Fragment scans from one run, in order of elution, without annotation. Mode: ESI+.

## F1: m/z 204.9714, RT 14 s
strong (>30%): 84.088
medium (5-30%): 82.020 85.094 97.005 102.979 112.084 113.123 114.127 122.932 130.091 138.996 154.993 157.002 164.978 167.998 173.002 174.005 182.984 185.981 200.989 201.989 203.220

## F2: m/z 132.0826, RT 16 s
strong (>30%): 90.061 132.083
medium (5-30%): 86.104 87.062 87.085 88.027 114.073
weak (<5%): 84.086 84.969 86.068 91.066 102.098 115.059 116.075

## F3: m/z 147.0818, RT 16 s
strong (>30%): 84.052 84.088
medium (5-30%): 130.056 130.092
weak (<5%): 85.051 85.091 102.061

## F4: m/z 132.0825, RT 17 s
strong (>30%): 90.062 132.082
medium (5-30%): 84.968 86.104 87.062 87.086 88.028 102.097 114.071
weak (<5%): 86.078 90.955 103.027 115.980 119.019

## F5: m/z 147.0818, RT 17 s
strong (>30%): 84.052 84.088
medium (5-30%): 130.056
weak (<5%): 84.968 85.035 102.061

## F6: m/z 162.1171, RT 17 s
strong (>30%): 84.051 85.036 103.045 162.118
medium (5-30%): 83.063 84.969 102.099 102.979 123.055
weak (<5%): 85.074 99.011 100.048 104.115 116.074 120.088 121.010 122.025 130.056 135.097 144.004 144.072 149.091

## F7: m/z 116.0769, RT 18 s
strong (>30%): 116.077
medium (5-30%): 74.939 104.005
weak (<5%): 82.019 84.088 84.968 86.933 94.999 97.014 99.016

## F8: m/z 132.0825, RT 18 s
strong (>30%): 90.062 132.082
medium (5-30%): 84.089 84.967 85.053 87.061 87.085 88.025 102.101 104.004 114.072 126.935
weak (<5%): 76.049 84.053 86.098 90.905 98.028 102.977 104.058 115.056 123.018 130.090

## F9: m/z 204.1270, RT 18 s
strong (>30%): 85.036
medium (5-30%): 84.087 84.968 88.049 97.083 140.964 144.109 148.962 152.959 174.991 176.981 204.128
weak (<5%): 101.030 105.073 126.059 131.978 139.058 154.976 176.026 184.975 189.002 198.014

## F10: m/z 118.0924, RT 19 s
strong (>30%): 118.092
medium (5-30%): 76.937 83.057 84.955 84.969 85.993 86.046 91.061 94.999 98.997 100.030 101.041 104.002
weak (<5%): 87.002 90.954 96.996

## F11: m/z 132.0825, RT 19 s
strong (>30%): 84.968 90.062 132.083
medium (5-30%): 85.031 85.055 85.994 86.105 87.063 87.087 88.046 102.978 119.925 120.984 124.986 128.989
weak (<5%): 79.000 84.054 99.010 114.068 116.079 125.991 127.004

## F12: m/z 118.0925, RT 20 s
strong (>30%): 118.091
medium (5-30%): 78.991 84.967 90.954 94.947 94.997 97.002 104.004 113.008
weak (<5%): 77.948 83.057 85.091 86.040 88.987 93.050 95.958 96.090 102.963 114.004

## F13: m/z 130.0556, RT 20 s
strong (>30%): 84.052
medium (5-30%): 84.088 84.967 85.053 104.004 130.056
weak (<5%): 79.004 86.104 88.958 90.059 94.997 105.003

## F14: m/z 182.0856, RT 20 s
strong (>30%): 91.061 95.055 119.055 123.050 136.081
medium (5-30%): 77.045 84.966 90.954 92.066 97.976 105.051 107.055 111.976 113.970 118.951 131.980 137.085 142.990 147.051 165.057 173.003 182.086

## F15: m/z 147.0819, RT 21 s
strong (>30%): 84.051
medium (5-30%): 84.089 84.967 85.034 102.060 130.055
weak (<5%): 91.060 96.086 97.013 104.004 104.975 105.002 116.936 118.040 120.985 128.017 128.990 132.057 140.007 143.994

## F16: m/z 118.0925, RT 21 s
strong (>30%): 104.004 118.092
medium (5-30%): 85.992 91.062 93.987 94.996 97.003 97.998 102.930 104.999 115.013
weak (<5%): 77.042 92.064 99.983 116.013

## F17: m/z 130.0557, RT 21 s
strong (>30%): 84.052
medium (5-30%): 84.967 104.003 130.055
weak (<5%): 84.090 90.062 94.998 102.977

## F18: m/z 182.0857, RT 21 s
strong (>30%): 91.061 119.055 123.050 136.081
medium (5-30%): 84.967 92.066 94.996 95.056 97.977 105.051 107.054 109.072 113.970 114.974 116.939 120.987 131.980 137.085 165.012 165.062
weak (<5%): 141.964 142.992

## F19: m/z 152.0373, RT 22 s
strong (>30%): 80.031 86.965 88.000 89.031 97.017 100.035 104.004 107.958 110.042 110.983 115.012 116.082 117.937 123.021 134.947 136.016
medium (5-30%): 74.940 92.021 102.030 112.029 128.031 145.023

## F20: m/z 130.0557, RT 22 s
strong (>30%): 84.052
medium (5-30%): 84.967 85.055 104.003 130.056
weak (<5%): 86.103 88.960 90.063 94.997

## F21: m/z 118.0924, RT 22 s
strong (>30%): 94.999 104.003 118.093
medium (5-30%): 84.968 91.061 97.002 101.032 108.966 113.007

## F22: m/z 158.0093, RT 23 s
strong (>30%): 97.016 133.986 142.990
medium (5-30%): 74.939 79.005 80.052 84.014 84.052 84.968 90.954 97.001 97.963 104.003 106.998 113.971 115.978 124.986 125.010 128.990 134.945 143.991 152.960

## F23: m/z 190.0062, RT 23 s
strong (>30%): 84.051 84.967
medium (5-30%): 85.970 102.977 108.963 122.974 125.993 128.957 130.056 136.960 139.044 140.010 140.966 140.985 142.993 156.969 158.020 158.978 164.987 170.998 174.981 176.990

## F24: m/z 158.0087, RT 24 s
strong (>30%): 133.985 142.991
medium (5-30%): 79.003 84.053 84.969 93.034 97.014 99.016 102.977 104.004 105.011 111.046 115.973 116.994 125.008 128.999 134.947 136.957 138.934 143.988 152.951 154.950

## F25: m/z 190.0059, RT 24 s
strong (>30%): 84.052 84.967 174.982
medium (5-30%): 78.995 84.085 90.911 90.956 102.976 111.032 114.975 115.016 116.030 118.941 118.979 139.114 140.004 142.994 144.002 152.956 154.031 158.982 170.965

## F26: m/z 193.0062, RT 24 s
strong (>30%): 84.967
medium (5-30%): 86.105 100.998 102.978 118.925 119.009 121.041 121.990 126.000 126.095 128.995 130.059 135.049 138.977 140.009 147.005 152.959 158.999 165.010 168.933 186.939 188.978

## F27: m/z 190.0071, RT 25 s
strong (>30%): 84.052 84.967
medium (5-30%): 85.037 97.013 102.977 106.962 116.938 121.996 122.970 125.002 130.056 134.948 140.006 140.973 142.981 154.943 158.985 160.994 170.969 172.991 174.982 176.985

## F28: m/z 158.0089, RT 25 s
strong (>30%): 142.991
medium (5-30%): 79.004 86.105 97.001 97.015 104.002 107.001 115.975 124.979 125.008 133.985 134.947 134.986 141.964 143.986 151.995
weak (<5%): 85.993 95.982 97.974 106.967 113.970 140.115

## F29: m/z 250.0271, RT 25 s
strong (>30%): 140.008 158.019 218.964 234.955
medium (5-30%): 80.065 84.053 84.968 110.077 118.093 126.025 128.967 170.969 172.952 174.993 186.016 198.932 200.169 206.094 212.922 216.943 230.970 237.942

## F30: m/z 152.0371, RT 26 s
strong (>30%): 84.051 97.016 110.041 134.948
medium (5-30%): 76.931 81.016 82.048 84.025 86.966 88.960 92.906 97.999 104.003 105.009 113.965 116.935 118.040 125.004 126.030 128.020 135.035 136.080

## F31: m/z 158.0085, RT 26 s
strong (>30%): 133.985 142.990
medium (5-30%): 79.004 84.967 97.002 97.014 106.999 115.979 116.981 124.979 125.005 125.970 143.991 152.002 153.004
weak (<5%): 105.004 116.959 117.064 134.989 136.955 143.026 152.958

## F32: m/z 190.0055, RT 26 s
strong (>30%): 84.052 84.968
medium (5-30%): 83.964 86.105 100.977 101.000 102.977 107.035 114.977 121.013 125.965 130.055 134.995 140.973 147.010 152.964 160.992 170.943 170.970 176.000 176.031 186.928

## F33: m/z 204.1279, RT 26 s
strong (>30%): 174.989 184.974
medium (5-30%): 84.051 85.035 115.029 125.993 128.986 134.948 136.072 136.958 138.973 140.006 144.004 148.961 156.982 158.019 170.978 173.006 175.987 176.026 176.993 185.973

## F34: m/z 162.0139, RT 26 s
strong (>30%): 84.966 97.014 104.005 134.946 142.991 152.957
medium (5-30%): 78.998 84.053 85.053 85.996 90.954 95.000 101.960 105.052 109.039 116.978 118.039 128.925 128.950 133.987 158.000 158.093

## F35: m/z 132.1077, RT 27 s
strong (>30%): 86.105
medium (5-30%): 84.967 85.055 90.062 102.978
weak (<5%): 84.053 87.106 104.001 120.986 132.106

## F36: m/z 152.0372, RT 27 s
strong (>30%): 84.966 93.023 105.008 108.028 110.041 111.042 115.001 116.939 128.022 133.989 134.947 135.011 136.020 139.997
medium (5-30%): 78.990 87.000 90.955 113.968 115.997 128.079 130.055 146.037

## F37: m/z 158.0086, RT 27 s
strong (>30%): 133.985 142.990
medium (5-30%): 79.006 84.969 90.950 97.015 104.004 106.997 113.970 116.981 125.008 125.977 134.955 140.010 143.988 152.953
weak (<5%): 106.957 112.031 124.034 124.977 131.021 158.012

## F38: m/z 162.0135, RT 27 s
strong (>30%): 84.969 133.987 142.989 152.956
medium (5-30%): 74.988 84.053 85.055 97.010 102.098 104.003 106.032 108.964 115.976 116.943 116.973 118.949 125.989 128.995 130.055 134.961 136.961 143.992

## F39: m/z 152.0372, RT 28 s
strong (>30%): 110.041 134.949
medium (5-30%): 79.006 81.022 84.056 86.962 88.002 93.063 97.015 99.012 113.003 116.938 118.043 123.021 128.029 128.051 130.023 135.014 136.055 136.947 142.987 148.102

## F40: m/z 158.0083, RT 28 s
strong (>30%): 133.986 142.990
medium (5-30%): 79.005 84.088 84.965 90.956 94.998 97.013 102.975 104.002 106.995 113.972 115.978 124.981 134.947 134.986 143.988 151.995 152.960
weak (<5%): 81.023 97.972 122.976

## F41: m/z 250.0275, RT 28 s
strong (>30%): 84.966 234.955
medium (5-30%): 84.054 84.090 86.107 130.092 134.948 137.014 140.008 151.052 152.070 164.919 174.991 181.992 186.027 188.981 198.935 208.934 212.965 216.951 218.950 231.907

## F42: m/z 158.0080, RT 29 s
strong (>30%): 133.985 142.990
medium (5-30%): 79.004 84.966 97.014 97.977 104.004 106.998 113.008 115.015 116.978 124.980 125.008 134.090 134.986 143.991 152.960
weak (<5%): 74.959 84.022 84.050 86.996 115.979

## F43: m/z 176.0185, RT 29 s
strong (>30%): 84.051 84.968 97.011 106.995 156.981 170.969
medium (5-30%): 79.004 84.950 92.958 93.046 98.980 115.989 116.976 120.961 121.043 134.947 138.956 142.992 152.960 158.966 159.018 165.013

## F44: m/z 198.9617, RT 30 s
strong (>30%): 174.976 176.984
medium (5-30%): 82.112 84.052 84.966 90.958 114.961 116.939 134.945 135.007 136.941 138.971 152.962 156.966 168.002 170.962 175.991 180.952 188.980 191.986 192.989 195.912

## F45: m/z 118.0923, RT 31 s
strong (>30%): 104.003
medium (5-30%): 91.062 94.998 97.004 118.094
weak (<5%): 95.020 96.989 103.064 113.007 115.015 116.010

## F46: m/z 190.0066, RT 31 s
strong (>30%): 84.048 84.967 102.974 142.991 186.938
medium (5-30%): 74.960 109.057 115.014 120.988 121.975 122.961 140.985 148.009 152.962 156.970 158.019 158.979 170.963 174.960 174.975 183.993 187.008

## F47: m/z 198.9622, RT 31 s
strong (>30%): 84.055 84.967 174.976
medium (5-30%): 79.004 87.967 88.999 107.963 138.969 140.970 142.989 150.963 152.956 153.961 156.970 157.995 158.974 170.970 176.966 176.989 177.023 180.957 192.990

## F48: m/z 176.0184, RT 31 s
strong (>30%): 84.967 97.013 156.969
medium (5-30%): 79.001 95.014 98.069 102.976 104.971 107.002 110.963 114.044 120.986 122.022 132.966 134.946 148.024 151.961 152.959 158.015 158.982 170.966 172.954

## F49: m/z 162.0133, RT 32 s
strong (>30%): 84.967 133.985 134.950 142.991
medium (5-30%): 78.993 98.989 104.001 113.006 118.947 120.981 124.985 125.008 127.052 128.066 128.988 133.013 134.989 147.010 149.024 151.993 152.960 162.011

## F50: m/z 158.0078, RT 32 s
strong (>30%): 133.986 142.990
medium (5-30%): 79.003 94.999 97.014 104.003 106.968 107.000 115.976 124.979 125.008 134.949 143.992 152.958
weak (<5%): 84.965 88.997 90.954 116.940 116.984 134.987 144.991 151.993

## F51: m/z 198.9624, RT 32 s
strong (>30%): 174.982
medium (5-30%): 84.969 93.053 95.016 102.976 115.009 134.948 135.951 138.955 138.977 152.961 153.962 156.981 158.973 162.946 168.985 170.966 175.977 176.984 188.978 190.961 194.996

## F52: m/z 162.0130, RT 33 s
strong (>30%): 84.969 142.989
medium (5-30%): 77.013 78.993 90.955 93.026 94.999 97.005 104.001 111.026 115.982 116.937 123.005 133.985 134.955 142.967 147.002
weak (<5%): 76.048 84.951 85.055 103.032 116.003

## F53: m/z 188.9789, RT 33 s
strong (>30%): 84.966
medium (5-30%): 79.006 84.054 102.977 119.976 134.952 152.958 158.997 170.967 188.980
weak (<5%): 88.958 100.030 102.998 113.971 118.949 120.053 125.165 141.966 143.050 144.988 164.975 186.935

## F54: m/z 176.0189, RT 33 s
strong (>30%): 84.967 156.969
medium (5-30%): 78.994 79.003 84.091 86.982 87.001 97.017 102.980 113.001 116.119 120.030 134.025 135.002 137.020 138.959 147.001 153.021 158.095 158.973 170.970 172.970

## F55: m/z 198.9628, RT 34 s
strong (>30%): 174.979 176.984
medium (5-30%): 74.986 84.052 84.965 85.036 94.080 102.976 130.056 134.945 137.065 138.964 146.109 151.983 156.965 162.948 170.974 188.884 188.982 192.983 194.974 194.996

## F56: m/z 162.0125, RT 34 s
strong (>30%): 133.987 142.990
medium (5-30%): 84.056 95.000 96.008 97.008 97.016 102.977 104.001 106.961 106.997 113.006 115.974 120.086 123.009 124.937 132.998 134.948 134.991 143.990 152.957 155.971

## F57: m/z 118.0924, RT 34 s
strong (>30%): 94.998 104.002 118.093
medium (5-30%): 76.987 78.995 85.992 91.066 97.003 113.009 115.014
weak (<5%): 90.956 93.962 94.891 113.050

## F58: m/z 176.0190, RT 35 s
strong (>30%): 84.969 125.012
medium (5-30%): 79.006 90.953 92.956 95.016 97.013 99.008 100.996 112.025 115.054 130.104 131.023 138.961 140.965 142.973 143.989 152.956 156.964 158.976 161.965 172.996

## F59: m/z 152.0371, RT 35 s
strong (>30%): 79.005 82.947 87.000 97.015 105.008 123.018 134.948 136.029 146.982
medium (5-30%): 88.959 104.003 104.976 106.006 106.966 108.051 109.964 122.992 124.027 128.018 135.954 143.020 146.036

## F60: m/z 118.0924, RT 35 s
strong (>30%): 104.004 118.093
medium (5-30%): 85.993 94.953 94.999 95.057 97.002 106.999
weak (<5%): 76.941 91.062 100.952 105.004

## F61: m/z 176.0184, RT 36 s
strong (>30%): 84.969 97.014 152.957 156.968
medium (5-30%): 78.992 79.005 88.961 98.982 99.011 100.996 102.974 105.959 106.999 108.965 116.076 125.007 125.980 128.990 158.971 163.966 164.983 166.960

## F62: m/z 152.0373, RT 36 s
strong (>30%): 79.005 86.999 97.014 116.936 134.952
medium (5-30%): 80.055 82.007 84.967 88.960 88.974 100.031 103.992 104.005 104.111 105.008 110.911 117.058 117.939 123.016 128.052 142.996

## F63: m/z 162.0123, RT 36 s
strong (>30%): 133.984 142.990
medium (5-30%): 78.991 84.965 85.021 90.955 96.943 97.000 98.997 102.976 104.003 112.033 113.015 114.971 115.059 117.987 132.014 133.039 133.957 134.948 138.956 143.986

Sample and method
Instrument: impact
Study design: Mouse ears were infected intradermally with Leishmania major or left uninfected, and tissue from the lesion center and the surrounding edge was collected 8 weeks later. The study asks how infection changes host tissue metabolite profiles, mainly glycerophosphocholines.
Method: organic extract, LC-MS positive
Run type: pooled QC
Data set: Leishmania major ear infection Apr 2017
MassIVE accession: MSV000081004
